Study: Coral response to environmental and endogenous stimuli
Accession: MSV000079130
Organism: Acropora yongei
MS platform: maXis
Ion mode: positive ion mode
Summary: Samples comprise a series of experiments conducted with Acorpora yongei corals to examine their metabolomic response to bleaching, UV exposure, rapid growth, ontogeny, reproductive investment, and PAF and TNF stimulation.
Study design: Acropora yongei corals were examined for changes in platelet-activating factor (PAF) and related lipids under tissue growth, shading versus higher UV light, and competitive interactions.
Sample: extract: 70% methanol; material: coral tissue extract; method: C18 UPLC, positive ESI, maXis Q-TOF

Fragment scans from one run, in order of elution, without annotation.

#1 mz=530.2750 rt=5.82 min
93.0687 9
109.1016 9
121.0965 12
123.1175 9
135.1150 10
163.1499 17
173.1326 12
174.1323 9
194.0970 9
201.1610 10
211.2038 18
215.1800 23
241.1944 24
259.2001 20
260.2093 11
275.1259 58
276.1297 100
277.1390 13
285.2431 23
286.2480 13
303.2508 13
333.2352 27
351.2523 20
352.2583 13
394.1891 9
419.1286 10
449.2468 9
451.7940 13

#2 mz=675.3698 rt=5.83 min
121.1009 55
132.1065 61
145.1042 73
163.0550 51
195.1048 53
223.1433 51
243.2171 58
261.2200 100
274.1162 62
279.2308 47
295.0793 58
305.2226 50
311.0636 59
335.2618 51
343.1843 84
355.1243 60
357.2122 78
361.1799 54
390.2046 48
396.1712 48
418.1716 75
480.7983 50
533.2833 72
535.2905 76
536.2840 48
551.2598 51
566.9526 49
655.1453 52

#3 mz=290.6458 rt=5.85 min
95.0878 23
104.1091 65
112.9905 62
121.0197 23
125.0005 24
133.1080 22
136.9297 23
137.0935 21
139.0274 43
150.1115 27
158.0380 23
162.9482 55
164.9010 22
180.9533 38
184.0748 100
185.0769 27
192.9609 25
198.9688 33
203.0326 25
207.0607 24
210.9654 32
222.0229 23
240.0371 43
240.0999 39
244.0303 30
253.1016 24
258.0445 32
281.1443 24

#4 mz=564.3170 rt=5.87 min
104.1079 45
143.0833 7
146.9827 20
147.9881 9
237.1691 8
252.0928 9
262.0897 7
264.0575 10
269.1017 8
303.1612 9
303.1924 8
323.1911 9
334.1699 8
338.1105 9
341.1767 9
357.2304 8
369.1389 7
381.2382 7
386.2289 8
406.9671 8
461.2939 8
481.2264 9
481.2369 8
502.7184 8
505.2309 100
506.2374 28
507.2366 17
507.2976 7

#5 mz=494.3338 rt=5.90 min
93.0726 8
97.0286 7
104.1076 26
105.0706 9
109.1034 7
121.1046 7
124.0002 8
129.0701 7
131.0849 12
137.1007 8
139.0626 8
149.0989 7
159.1152 7
171.1254 9
175.1483 8
184.0751 100
209.0846 8
275.1817 7
313.2720 8
319.1856 8
333.2412 7
348.1298 7
385.0602 8
405.2654 41
406.2703 15
476.3170 11
492.3310 10
494.3292 12

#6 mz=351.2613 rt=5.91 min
91.0569 31
95.0850 40
105.0712 94
107.0872 41
109.1025 30
117.0692 64
119.0865 84
120.0922 30
121.1026 52
129.0692 39
133.1025 100
134.1049 27
135.1157 37
137.0976 31
145.1018 72
147.1170 74
149.1342 64
157.1013 29
159.1156 50
161.1325 76
171.1185 54
175.1487 42
185.1322 42
199.1483 40
241.1962 49
242.1968 29
259.2091 56
260.2083 32

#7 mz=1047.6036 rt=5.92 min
107.9652 6
351.2596 10
360.2684 3
372.2271 4
373.2337 4
459.1846 4
499.2211 4
532.2685 4
532.7737 7
533.2194 4
533.2650 6
535.2874 100
535.3695 5
536.2928 43
536.9160 4
537.3004 12
538.2818 4
538.5865 3
557.2662 5
631.0332 4
687.3327 4
701.3569 4
709.2195 3
780.3199 3
861.2226 4
929.0526 4
984.3732 5
1031.6765 4

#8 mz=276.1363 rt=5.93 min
95.0509 18
95.0904 12
98.9751 14
107.0876 15
117.0680 14
119.0856 17
122.9775 10
126.0272 10
131.0018 100
132.0047 9
133.0993 14
137.0588 15
144.0919 10
147.0294 10
149.0134 15
156.0373 31
161.0722 11
170.9639 10
171.1097 10
201.0030 14
203.0223 12
207.1322 10
212.9612 10
233.0313 14
235.0982 12
242.1184 11
253.1164 11
259.1370 11

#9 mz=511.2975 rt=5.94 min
104.1067 84
105.0712 70
107.0881 62
117.0681 61
119.0845 83
123.0830 96
132.1052 71
135.0437 55
151.0150 50
156.0354 63
161.1303 48
194.9380 47
229.1829 45
234.9003 63
241.1267 52
241.1929 100
259.2047 98
267.1559 55
281.1060 49
302.1568 45
305.1288 55
311.1234 50
347.9440 48
351.2496 78
379.0114 50
385.2671 45
413.1365 47
434.2396 57

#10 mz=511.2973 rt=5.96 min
104.1077 100
105.1098 19
106.1099 11
123.0820 9
132.1019 73
133.1047 9
134.1085 13
147.1200 12
155.0003 11
161.1341 13
171.1147 19
175.1469 11
179.1533 12
194.0941 12
211.1064 10
220.9457 9
235.1319 9
267.0321 9
297.1441 10
331.1131 10
334.8718 10
349.2298 18
429.3017 10
433.2238 9
450.2383 11
453.2712 9
494.3412 9
508.3685 9

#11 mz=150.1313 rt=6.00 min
92.0607 2
93.0592 2
103.0553 1
105.0582 5
106.0646 3
107.0752 2
109.0806 2
114.9546 2
115.0506 2
116.0604 2
116.9325 1
117.0638 2
118.0658 4
119.0770 2
120.0821 9
121.0852 6
122.0950 4
134.0971 45
134.9327 2
135.1054 100
135.1304 2
136.1098 7
136.9794 1
137.0073 1
138.0974 2
147.0333 2
148.1115 2
150.1279 14

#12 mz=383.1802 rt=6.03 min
118.0326 24
119.0879 23
131.0003 38
137.0633 22
156.0362 60
159.9955 22
168.0388 21
195.1021 23
197.1003 21
198.0570 22
203.0187 22
213.0543 26
219.0544 51
221.1206 58
225.0322 22
233.0340 34
236.9607 22
237.1121 21
243.2080 21
266.2525 22
276.0506 22
293.0559 38
302.1477 100
321.0443 21
338.1762 24
367.1928 32
368.2001 24
381.2052 26

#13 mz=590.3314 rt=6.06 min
145.1139 16
146.9803 76
147.0792 21
158.0931 22
164.9931 21
167.1448 17
184.0699 25
204.0505 15
217.1550 17
264.2204 16
318.1341 19
324.8712 15
350.2086 19
366.9435 22
385.2794 30
405.2962 29
406.3028 16
407.2610 26
408.2579 18
419.2104 16
481.2483 15
503.2713 21
510.3500 19
531.2487 100
532.2504 26
533.2585 16
572.7632 16
590.3279 19

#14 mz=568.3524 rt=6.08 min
98.9890 5
104.1066 7
107.0511 4
125.0014 4
128.0709 5
137.0586 4
184.0744 100
185.0753 13
200.9524 5
227.1779 5
235.1353 4
236.1557 4
237.1663 5
251.1308 4
258.1194 4
277.1330 5
285.1617 4
291.1680 5
293.0490 4
299.1480 4
311.2113 4
403.1899 4
427.2226 5
462.8643 4
477.2662 5
507.2523 5
513.2811 4
550.3304 4

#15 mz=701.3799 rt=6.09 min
256.1822 34
258.9673 45
289.1323 43
300.1643 36
301.1719 45
329.2152 38
338.1690 34
350.1900 34
359.1836 100
360.2008 35
361.1870 44
378.2303 40
385.1931 36
389.2345 45
401.1863 36
406.1564 43
421.2135 34
442.3017 35
464.9685 35
468.9293 41
505.2914 41
519.3270 38
554.0107 38
575.7075 40
633.3552 40
671.3508 39
683.3538 55
699.3467 36

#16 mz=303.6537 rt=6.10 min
91.0551 23
95.0858 14
104.1075 61
105.0695 14
112.9927 19
124.9997 18
136.9327 21
141.0008 13
143.0856 28
156.0902 15
158.0334 13
162.9467 33
166.0636 31
167.0419 24
167.0830 13
169.0516 13
184.0730 100
192.9608 38
198.9711 17
210.9704 21
212.2400 20
226.0199 24
228.9799 27
232.1056 14
240.1057 53
246.0655 14
262.9256 22
296.0477 19

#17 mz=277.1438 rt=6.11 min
96.0216 15
96.0899 13
97.0314 28
110.0346 18
117.0195 16
119.0206 13
125.0169 16
128.0235 26
131.0016 79
132.0082 15
140.9630 13
149.0114 35
156.0364 100
158.0331 30
159.0016 16
165.0443 12
169.0697 12
173.0090 13
177.0125 13
184.0782 14
191.0251 19
195.1410 14
196.1125 14
203.0251 23
219.0185 12
235.0468 24
235.0989 15
245.0363 13

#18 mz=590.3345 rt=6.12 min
104.1075 33
131.0907 2
146.9817 9
173.0233 3
173.1333 3
177.0041 3
211.7666 2
221.0644 4
240.1082 3
244.0717 2
275.0398 5
329.1538 3
335.1638 3
377.1982 3
385.2759 6
387.2896 2
390.8578 3
391.1294 3
407.2480 7
417.1349 2
426.6675 3
435.2068 3
438.9305 3
487.2042 3
530.2962 2
531.2486 100
532.2567 29
533.2571 9

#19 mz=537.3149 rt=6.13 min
104.1070 100
107.0470 16
132.1029 30
137.1332 18
149.0674 21
149.0966 14
193.0825 15
195.1064 17
227.1209 17
243.0498 16
259.0842 38
291.1511 18
304.9552 19
309.1329 16
311.0780 16
315.1453 14
331.1499 18
339.1469 14
339.1835 15
341.1951 14
343.1351 16
355.1645 16
367.2214 14
371.8698 15
521.1609 15
534.2448 16
534.8384 18
535.3240 15

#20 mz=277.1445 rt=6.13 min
93.0093 25
100.9949 23
111.0222 17
118.0262 22
119.0923 16
123.0182 17
125.0218 24
127.0392 17
128.0236 22
131.0014 54
147.0342 45
149.0156 20
156.0403 100
157.0988 17
158.9878 17
161.1335 22
164.9446 18
165.0443 18
167.0255 25
180.9362 20
183.0789 20
186.9199 21
203.0222 43
205.0382 29
219.1010 17
227.0269 34
228.9150 21
230.0214 19

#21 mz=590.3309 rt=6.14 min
104.1075 57
123.1220 18
124.0778 17
146.9804 46
149.1355 28
173.0202 15
199.0302 18
206.1654 15
207.9995 36
239.0916 15
261.0630 13
264.9132 18
269.0723 14
311.0710 13
331.2590 18
384.0730 13
387.2906 19
405.2997 16
407.2507 20
409.2825 13
425.1438 13
490.4735 15
503.2890 24
531.2498 100
532.2453 26
533.2717 15
533.3161 16
590.3270 23

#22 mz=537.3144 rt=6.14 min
104.1055 100
145.1044 57
146.0528 45
150.9687 58
151.0739 46
165.1619 44
177.0359 67
196.9412 56
204.1473 41
206.1397 53
235.0896 40
249.1407 60
259.0763 39
267.2115 61
307.1626 42
309.1469 47
311.2570 51
350.2087 44
356.1291 51
366.2235 49
367.1991 50
369.2039 51
393.0170 39
396.8533 46
452.7849 41
456.9699 54
479.2858 39
520.3526 41

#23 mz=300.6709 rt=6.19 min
104.1084 100
105.0691 28
112.9921 42
117.0702 31
119.0162 27
130.0740 26
132.0242 24
132.1026 67
135.0090 25
140.0099 30
153.0764 33
160.0992 23
166.0812 27
175.0922 28
182.0623 23
188.0970 23
195.0853 26
208.0900 30
217.0571 26
217.0994 29
234.1349 62
249.1123 25
257.0830 29
258.2791 35
262.9311 24
267.0876 25
270.8902 25
271.1064 24

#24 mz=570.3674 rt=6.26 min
104.1071 34
105.1144 6
117.0702 8
131.0847 8
135.1131 5
137.1355 7
163.1093 6
184.0736 100
184.1025 5
186.0852 5
187.1511 5
189.1740 6
201.1667 5
215.1800 6
219.0302 6
258.1078 8
301.1717 6
313.2484 8
331.2692 6
337.9017 5
361.3418 7
368.3514 6
369.2037 6
387.2909 18
388.2793 6
419.1857 6
445.9670 5
553.3532 9

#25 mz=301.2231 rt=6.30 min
93.0704 16
94.0775 16
105.0703 45
106.0723 18
107.0890 18
115.0549 24
117.0693 100
118.0726 23
119.0857 45
121.1002 24
129.0696 42
131.0845 69
132.0910 25
133.1011 48
143.0856 29
145.1008 36
147.1174 17
159.1190 35
161.0974 18
172.1298 16
173.1364 24
183.1186 16
213.1228 21
237.1125 16
248.9395 15
270.9687 16
273.1369 17
274.1408 23

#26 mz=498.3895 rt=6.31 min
104.1085 8
123.0777 4
124.9994 4
144.1034 9
159.1131 5
162.1149 11
184.0736 41
184.1196 4
203.1020 4
218.1334 4
220.1331 4
235.0222 4
236.1495 100
237.1551 27
276.9903 4
299.7469 4
346.8941 4
352.1887 4
356.7750 5
382.2151 4
393.3006 4
399.1914 4
436.2615 4
437.3861 4
480.3666 14
481.3646 13
496.3442 12
496.8269 4

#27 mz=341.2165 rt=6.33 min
105.0772 63
118.0736 51
119.0892 65
122.0993 56
128.0594 55
131.0880 62
132.0035 54
133.0505 56
133.0964 55
135.0806 62
148.0872 59
161.1226 86
171.1122 60
174.1277 54
175.1421 83
183.1217 61
191.1415 63
198.1521 54
203.0055 52
211.8937 56
216.1795 63
226.1708 68
231.1241 100
241.1946 68
260.0571 52
271.0931 52
312.1947 59
319.1533 53

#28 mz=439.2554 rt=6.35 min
121.1096 18
124.1265 18
165.1260 18
171.1121 17
183.0976 17
196.0399 17
221.1447 20
233.1223 20
238.1200 26
240.1604 16
243.1340 100
249.0777 24
249.1087 16
250.1121 19
251.0888 20
255.1275 29
259.1209 24
261.1624 18
266.2818 64
267.2862 30
273.1387 49
275.1419 29
275.1815 21
306.8172 17
309.0907 16
350.2122 17
364.2682 25
413.1082 18

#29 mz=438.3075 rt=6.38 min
95.0878 3
98.9841 2
111.1176 2
125.0057 2
136.9283 3
142.0320 4
154.9435 2
155.0131 6
192.9619 2
226.0124 2
237.1123 3
238.1192 3
243.1357 4
255.1291 3
257.1275 2
266.2855 100
267.2881 17
268.2922 3
273.1385 3
274.1439 2
284.2953 22
285.2996 5
305.1497 2
350.2345 2
364.2614 12
365.2612 5
369.2113 2
433.2000 2

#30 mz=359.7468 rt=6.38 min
111.0892 69
123.1175 57
135.0807 56
138.0576 67
149.0697 53
151.1520 54
181.1638 52
212.0242 65
213.0891 55
221.1323 55
223.0750 52
245.1155 100
248.1774 52
250.0901 54
255.1282 51
257.1290 49
259.1594 58
259.2779 56
260.7413 61
261.1546 96
263.0924 58
269.2941 80
273.1100 93
274.1064 51
274.1855 55
291.1475 56
296.0613 80
301.1371 50

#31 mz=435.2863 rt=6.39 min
98.0974 3
98.9841 7
112.1110 4
112.9893 3
136.9328 5
149.0187 4
154.9460 4
155.0116 11
174.1481 4
176.1101 4
179.0352 3
180.9577 3
211.0546 3
223.2563 3
237.1173 6
255.1274 4
256.1252 3
266.2845 100
267.2880 4
273.1460 7
274.1428 4
278.1508 3
284.2983 24
355.2918 3
364.2563 11
417.2647 3
420.2937 4
433.2887 3

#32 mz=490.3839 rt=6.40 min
104.1069 100
105.1089 10
107.9652 9
119.0879 10
121.1031 7
132.1028 33
140.1513 7
189.0317 9
218.9684 7
232.0722 7
233.0768 10
242.9132 7
256.8929 7
291.1339 8
312.3849 9
321.1548 11
327.1564 9
329.0670 7
346.8795 7
357.1413 7
371.2409 8
373.1533 8
397.1901 9
413.2863 7
427.3225 9
439.1513 8
443.1347 8
472.3701 7

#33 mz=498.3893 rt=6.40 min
111.0389 7
119.0836 6
142.1255 9
144.1008 18
157.0563 8
184.0726 20
195.0909 7
200.1293 7
201.1639 8
216.9851 7
221.1116 8
226.2099 8
230.9306 7
236.1496 98
236.1814 10
237.1550 16
286.8880 10
325.1688 7
337.2735 7
339.9608 8
340.2251 7
385.8416 10
410.8866 9
436.3730 12
450.1586 7
480.3641 19
480.4102 8
498.3818 100

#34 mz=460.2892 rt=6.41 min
91.0581 19
131.0746 13
145.9974 14
147.1153 13
162.0157 17
176.9925 100
182.0919 17
195.0015 48
196.0901 14
197.0528 23
233.1133 14
255.1161 15
286.1165 18
305.1115 15
310.1658 18
337.2838 13
363.1752 13
370.8557 13
371.8815 14
399.2240 14
401.2260 14
401.4254 15
417.1103 14
417.2371 86
418.2433 37
421.2133 13
435.2439 15
443.3317 14

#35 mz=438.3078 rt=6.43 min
97.1031 10
98.9839 9
127.0548 10
217.0869 10
222.1070 9
223.0779 10
224.0778 12
231.1151 9
235.1008 10
240.0710 10
259.1434 10
261.0274 9
263.0920 8
266.2841 100
267.2903 32
268.1066 9
276.9175 9
281.1089 33
284.2938 16
311.2533 10
331.1388 10
331.8780 10
339.0404 9
356.8728 14
360.8502 8
365.1842 8
365.2108 8
370.8725 9

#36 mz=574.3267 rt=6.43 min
98.9873 5
102.0938 5
105.0693 8
117.0682 7
119.0849 5
121.1019 8
133.1027 8
135.1169 10
145.1037 5
171.1191 5
173.0221 7
175.0790 4
184.0735 37
185.0773 8
185.1310 4
203.1446 5
248.1552 5
249.1280 5
303.0396 5
313.2754 5
315.2650 6
387.1209 6
389.3055 100
390.3080 28
391.3089 7
392.3094 5
402.3078 6
445.2738 5

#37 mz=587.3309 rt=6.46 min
121.0658 62
123.0358 75
231.1151 100
239.1191 56
257.1705 78
259.1306 56
260.0451 67
272.2906 59
282.9844 54
295.0828 56
297.1685 68
325.0145 57
331.0990 58
353.8940 78
362.1064 73
389.3089 71
402.8780 58
403.0498 77
409.3872 67
425.2741 57
426.2726 62
441.2139 62
469.1790 58
486.9622 78
493.0858 65
497.1624 72
498.5021 92
556.1673 84

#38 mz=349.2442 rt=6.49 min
93.0706 27
95.0864 64
95.1072 22
99.0780 20
105.0324 20
105.0695 34
109.0639 31
109.0984 60
111.0787 28
117.0706 37
119.0861 100
121.0656 37
128.0654 22
131.0871 46
133.1013 22
138.0972 19
143.0904 20
145.0646 26
147.0827 31
151.1115 34
155.1079 31
159.0784 20
161.0986 28
185.0118 20
185.1023 30
244.0029 22
279.0808 24
302.9113 21

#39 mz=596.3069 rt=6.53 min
133.0987 8
146.9825 14
161.9902 8
176.9879 8
184.0763 11
189.9869 15
195.0085 9
207.9982 28
215.1449 9
220.9280 8
282.9875 8
334.2749 8
370.0069 8
373.8911 9
389.3157 14
411.2782 9
421.2170 9
469.5494 8
491.2475 45
492.2507 11
492.2859 11
495.8114 8
509.2635 100
510.2744 24
511.2788 10
526.2428 8
535.2698 9
536.2731 9

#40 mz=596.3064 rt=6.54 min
120.9661 12
143.9773 9
147.0284 10
147.1201 11
176.9960 9
187.1538 12
195.0019 9
207.9973 16
209.0039 9
224.0957 9
262.9311 9
282.0143 10
339.0587 9
357.1511 9
389.3018 31
411.2937 19
420.3560 9
429.2955 9
461.7852 10
491.2479 23
507.4810 9
509.2630 100
510.2704 17
523.2181 10
535.2983 9
578.2782 20
593.1548 9
596.2982 31

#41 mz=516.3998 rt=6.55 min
104.1064 54
132.1034 49
149.1329 54
207.1036 41
215.9778 41
223.0631 51
226.1351 60
231.0697 52
245.0581 49
249.1845 58
259.0761 46
270.1406 38
279.1342 39
306.1343 39
310.1132 40
312.1246 42
332.8104 46
340.9044 54
346.1274 46
353.2578 65
365.7853 62
368.8214 46
370.0837 38
371.2208 48
427.9013 40
441.2347 44
471.2892 45
516.3984 100

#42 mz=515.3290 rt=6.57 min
104.1045 88
108.0562 93
121.0374 75
137.0586 87
145.1009 62
166.0813 79
191.1115 72
196.1153 100
259.0794 59
263.2314 62
293.0932 76
297.0622 85
300.1815 65
302.2193 59
303.2303 63
312.2795 71
319.1145 74
327.1771 72
330.9398 59
337.2035 66
365.0703 81
371.2295 91
374.9235 59
376.9068 66
385.2516 85
389.3051 79
466.3771 65
475.2770 71

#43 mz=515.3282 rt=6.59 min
132.1066 85
181.0836 85
215.1043 55
235.0835 88
235.1689 93
266.9057 59
283.1385 90
309.0594 86
311.1446 79
314.3085 95
337.1451 95
343.1977 71
343.2235 55
358.8608 86
371.2027 60
377.2624 100
381.8063 60
381.8491 95
383.1880 74
419.1900 78
425.8292 60
438.9221 64
473.8030 81
475.1122 71
495.2981 69
498.8744 97
512.2491 69
513.3171 74

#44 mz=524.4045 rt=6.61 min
119.0923 6
137.1356 6
147.1178 8
149.1379 7
187.0832 10
233.1985 8
236.1492 74
237.1528 9
258.1354 8
268.8895 7
279.0945 6
281.1342 7
315.1807 7
332.0418 7
339.9794 6
350.8161 10
359.8720 6
390.8461 6
406.2367 6
409.8185 8
427.1198 7
435.1778 7
451.5027 7
483.2413 7
506.3835 17
506.4508 6
510.3457 6
524.3979 100

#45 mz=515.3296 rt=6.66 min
106.0753 60
137.0587 44
177.1260 51
185.0468 60
199.0302 53
229.1018 70
242.1200 54
253.1684 48
256.8932 46
257.1484 45
288.8704 58
295.1378 49
311.1834 100
327.1387 52
349.8924 45
357.1703 44
365.2074 56
367.2030 42
369.2079 48
371.2182 49
391.9013 55
392.7646 48
407.3608 48
447.7218 73
459.8804 46
468.8222 57
478.7981 46
512.3710 60

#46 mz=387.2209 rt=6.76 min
107.0880 11
119.0835 8
123.0467 9
133.0643 8
137.0188 9
141.0762 11
143.0878 8
149.0186 8
161.1049 8
176.0308 12
177.1653 7
186.0391 10
186.1423 11
189.1191 10
208.9002 9
223.1194 8
267.2700 8
324.3259 100
325.3312 30
326.3306 11
327.1129 8
332.8646 8
334.8609 8
341.2276 14
351.1324 10
368.2060 8
385.2121 8
385.3136 9

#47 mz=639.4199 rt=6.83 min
184.0723 100
185.0831 21
225.1456 19
232.1295 24
235.1352 20
235.9171 20
241.1175 19
253.1396 19
270.3173 22
277.1129 19
309.1397 23
309.1957 23
325.1616 22
349.2371 18
352.9325 18
360.2267 24
387.1914 23
397.2336 22
446.1898 19
456.7782 18
483.3240 21
483.8579 19
491.4167 24
550.8531 24
551.2642 29
578.3251 19
619.2750 18
637.2147 18

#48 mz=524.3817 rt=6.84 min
104.1083 17
125.0012 15
127.1133 7
130.0741 8
170.9719 8
173.0234 17
184.0735 100
184.1036 8
185.0751 13
211.0923 10
221.1147 8
253.0765 10
258.1165 13
293.0457 9
294.9293 8
341.3012 29
342.3209 15
347.1689 7
352.3012 9
358.8496 7
368.8446 8
384.9315 8
413.2608 7
424.0325 9
462.1022 7
492.8520 7
506.3583 7
509.1820 8

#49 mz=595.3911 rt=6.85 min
211.0894 38
243.9411 49
249.1910 50
261.1627 53
265.1367 77
269.1376 56
278.9350 50
279.1909 72
283.1085 47
339.2129 53
341.2061 40
351.1777 51
353.1609 53
354.8683 46
371.2565 56
371.8856 100
388.1831 72
414.9228 40
426.8361 46
451.8622 77
470.2102 85
503.7850 47
509.2718 42
532.7952 85
580.7737 38
588.7383 56
593.4316 41
593.6741 38

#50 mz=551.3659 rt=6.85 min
115.9726 9
179.0674 10
181.1051 8
184.0750 12
195.0077 7
199.0919 8
211.0201 9
216.0950 7
229.1048 8
258.8682 7
270.3152 11
351.1815 6
361.0471 8
361.6789 8
367.3097 11
391.8382 7
395.1899 10
436.0953 7
456.8083 6
461.2726 8
463.2880 8
465.2562 7
473.3398 8
477.4620 8
489.2798 7
548.2549 8
548.3109 7
551.3578 100

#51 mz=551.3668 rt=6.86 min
123.0449 53
184.0717 69
185.0799 63
207.9985 67
221.1504 53
227.1991 48
258.1133 66
287.1784 58
291.2295 53
301.1170 51
308.2032 100
317.1981 49
321.1981 80
335.1386 55
341.2947 49
363.2099 59
364.2802 54
371.2376 60
383.1963 52
412.0337 54
420.8914 80
437.2231 49
457.8429 67
464.2784 82
465.2609 53
489.2935 49
508.8591 65
532.5310 52
